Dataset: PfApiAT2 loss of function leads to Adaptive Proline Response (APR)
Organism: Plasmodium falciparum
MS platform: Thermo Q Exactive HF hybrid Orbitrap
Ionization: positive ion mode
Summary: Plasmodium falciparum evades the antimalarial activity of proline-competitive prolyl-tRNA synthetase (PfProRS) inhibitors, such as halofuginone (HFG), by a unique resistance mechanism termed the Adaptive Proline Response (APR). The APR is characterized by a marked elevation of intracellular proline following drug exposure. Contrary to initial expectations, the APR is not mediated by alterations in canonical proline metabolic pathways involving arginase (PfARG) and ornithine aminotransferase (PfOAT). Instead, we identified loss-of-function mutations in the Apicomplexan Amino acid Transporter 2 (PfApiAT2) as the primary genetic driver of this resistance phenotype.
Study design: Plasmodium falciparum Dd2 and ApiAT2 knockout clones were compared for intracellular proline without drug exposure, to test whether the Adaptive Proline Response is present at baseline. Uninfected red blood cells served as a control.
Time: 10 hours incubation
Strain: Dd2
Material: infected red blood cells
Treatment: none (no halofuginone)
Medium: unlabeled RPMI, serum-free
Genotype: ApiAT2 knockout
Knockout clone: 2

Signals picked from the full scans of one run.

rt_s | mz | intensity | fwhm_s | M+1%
123 | 355.063 | 3.9e7 | 2 | 20
123 | 255.112 | 4.4e6 | 2 | 16
124 | 228.195 | 2.6e8 | 2 | 14
124 | 214.180 | 4.4e7 | 2 | 12
124 | 211.169 | 2.3e7 | 2 | 13
124 | 193.159 | 2.2e7 | 2 | 12
124 | 256.227 | 1.3e7 | 2 | 16
124 | 175.148 | 1.1e7 | 2 | 14
124 | 315.133 | 4.8e6 | 3 | 18
124 | 197.153 | 4.7e6 | 2 | 15
124 | 198.185 | 4.6e6 | 4 | -
124 | 200.164 | 4.0e6 | 3 | 13
124 | 179.143 | 3.7e6 | 2 | 16
124 | 226.180 | 2.9e7 | 2 | 14
124 | 244.190 | 1.5e7 | 2 | 16
124 | 301.118 | 6.0e6 | 2 | 18
124 | 254.211 | 3.3e6 | 2 | 13
124 | 216.195 | 1.1e7 | 2 | 11
124 | 328.320 | 4.4e6 | 2 | 20
125 | 242.211 | 8.6e6 | 2 | 14
125 | 158.027 | 6.0e6 | 8 | -
126 | 603.534 | 5.1e6 | 3 | 43
129 | 334.310 | 7.6e7 | 9 | 24
129 | 202.216 | 3.4e6 | 8 | 13
131 | 158.027 | 5.4e6 | 1 | -
131 | 186.221 | 8.1e7 | 9 | 13
134 | 158.027 | 3.9e6 | 3 | -
134 | 74.096 | 3.8e6 | 4 | -
136 | 74.096 | 4.3e6 | 1 | 5
137 | 158.027 | 3.4e6 | 2 | -
138 | 158.027 | 3.5e6 | 12 | -
138 | 74.096 | 3.9e6 | 3 | -
139 | 74.096 | 3.6e6 | 1 | -
140 | 74.096 | 3.5e6 | 1 | -
141 | 74.096 | 3.4e6 | 1 | -
142 | 74.096 | 3.5e6 | 3 | -
143 | 124.087 | 5.2e6 | 33 | -
143 | 228.195 | 3.1e7 | 8 | -
145 | 214.180 | 7.6e6 | 8 | -
145 | 229.199 | 4.5e6 | 8 | -
157 | 216.195 | 4.1e6 | 14 | -
160 | 124.087 | 4.8e6 | 1 | -
161 | 158.027 | 3.5e6 | 3 | -
162 | 124.087 | 5.1e6 | 3 | -
167 | 618.181 | 7.2e6 | 21 | -
167 | 654.150 | 3.3e6 | 26 | -
170 | 671.176 | 1.1e7 | 26 | 40
170 | 158.027 | 3.6e6 | 19 | -
170 | 616.175 | 8.3e7 | 21 | 41
170 | 614.180 | 5.2e6 | 21 | -
172 | 669.179 | 3.2e7 | 26 | 41
172 | 652.152 | 9.6e6 | 27 | 38
186 | 124.087 | 5.3e6 | 6 | -
186 | 158.027 | 3.7e6 | 10 | -
193 | 124.087 | 4.7e6 | 2 | -
193 | 158.027 | 4.0e6 | 4 | -
194 | 124.087 | 5.6e6 | 15 | -
201 | 113.035 | 5.2e6 | 20 | -
206 | 158.027 | 3.7e6 | 13 | -
212 | 355.063 | 5.4e6 | 28 | 21
215 | 80.049 | 3.9e6 | 2 | -
215 | 158.027 | 3.7e6 | 3 | -
218 | 80.049 | 1.0e7 | 1 | -
219 | 158.027 | 3.4e6 | 2 | -
221 | 158.027 | 4.0e6 | 2 | -
222 | 80.049 | 1.3e7 | 4 | -
223 | 80.049 | 1.3e7 | 2 | -
223 | 158.027 | 3.9e6 | 2 | -
224 | 158.027 | 3.9e6 | 1 | -
226 | 123.056 | 3.5e6 | 3 | -
226 | 80.049 | 9.5e6 | 5 | 6
227 | 124.087 | 4.2e6 | 4 | -
228 | 158.027 | 3.9e6 | 2 | -
228 | 664.197 | 4.7e6 | 9 | -
232 | 158.027 | 4.3e6 | 3 | -
235 | 616.175 | 1.4e7 | 1 | 42
235 | 669.179 | 4.8e6 | 1 | 44
246 | 158.027 | 4.5e6 | 17 | -
247 | 650.181 | 3.3e6 | 7 | 37
253 | 124.087 | 4.6e6 | 34 | 7
253 | 108.081 | 4.2e6 | 8 | -
258 | 195.122 | 4.0e6 | 15 | 8
258 | 74.096 | 3.3e6 | 3 | -
262 | 616.175 | 6.7e6 | 21 | 39
265 | 108.081 | 3.7e6 | 4 | -
265 | 74.096 | 3.5e6 | 7 | -
266 | 108.081 | 3.7e6 | 1 | -
267 | 158.027 | 5.9e6 | 12 | -
269 | 158.027 | 5.8e6 | 2 | -
269 | 108.081 | 4.0e6 | 4 | -
271 | 158.027 | 6.5e6 | 4 | -
275 | 158.027 | 5.9e6 | 1 | 9
276 | 130.159 | 1.4e7 | 25 | -
277 | 108.081 | 4.7e6 | 11 | -
277 | 186.213 | 3.5e6 | 5 | 6
277 | 74.096 | 3.3e6 | 9 | -
279 | 334.310 | 4.5e8 | 9 | 24
282 | 332.331 | 1.1e7 | 3 | 26
282 | 158.027 | 6.2e6 | 25 | -
283 | 304.299 | 8.5e6 | 2 | 25
